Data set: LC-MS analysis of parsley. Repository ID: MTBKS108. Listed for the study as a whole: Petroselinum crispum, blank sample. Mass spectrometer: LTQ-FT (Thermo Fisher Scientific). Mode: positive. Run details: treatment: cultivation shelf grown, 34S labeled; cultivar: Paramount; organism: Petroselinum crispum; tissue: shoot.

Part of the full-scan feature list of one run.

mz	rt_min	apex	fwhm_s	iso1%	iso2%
744.0819	13.65	2.2e4	22	20	-
487.0694	13.68	3.3e4	11	16	-
582.1496	13.72	3.0e4	13	18	-
606.1087	13.76	2.4e4	9	-	-
649.1583	13.76	1.7e4	11	-	-
459.1109	13.80	5.0e4	8	13	-
445.1132	13.80	2.0e4	8	-	-
307.0426	13.80	1.7e4	11	-	-
591.1531	13.80	1.7e4	8	-	-
607.1169	13.80	1.6e4	11	-	-
193.0707	13.83	1.3e5	6	4	-
256.0816	13.83	1.3e5	8	7	-
522.2027	13.83	1.1e5	8	13	-
385.1340	13.83	8.7e4	8	10	-
475.0743	13.83	7.2e4	8	-	-
885.2467	13.83	4.7e4	6	25	-
228.1079	13.83	2.4e4	6	-	-
513.1216	13.83	2.1e4	15	-	-
455.1162	13.83	1.8e4	6	-	-
864.3189	13.83	1.7e4	6	-	-
367.1000	13.83	1.6e4	10	-	-
643.1474	13.86	1.0e5	8	-	-
683.1424	13.86	8.2e4	13	18	-
638.2136	13.86	6.9e4	7	-	-
624.2344	13.86	6.1e4	7	-	-
418.1345	13.86	4.8e4	9	-	-
263.0528	13.86	4.4e4	8	-	-
662.2135	13.86	4.0e4	7	-	-
622.2180	13.86	3.6e4	8	-	-
459.2085	13.86	3.4e4	9	-	-
316.1603	13.86	2.9e4	8	-	-
852.2390	13.86	2.5e4	6	-	-
641.2497	13.86	1.9e4	8	-	-
351.0689	13.86	1.7e4	8	-	-
587.1822	13.86	1.5e4	9	-	-
332.5620	13.89	6.8e4	9	25	-
377.0480	13.89	5.8e4	15	12	-
340.1602	13.89	4.4e4	5	-	-
368.1552	13.89	3.7e4	11	-	-
739.2501	13.89	3.7e4	9	74	-
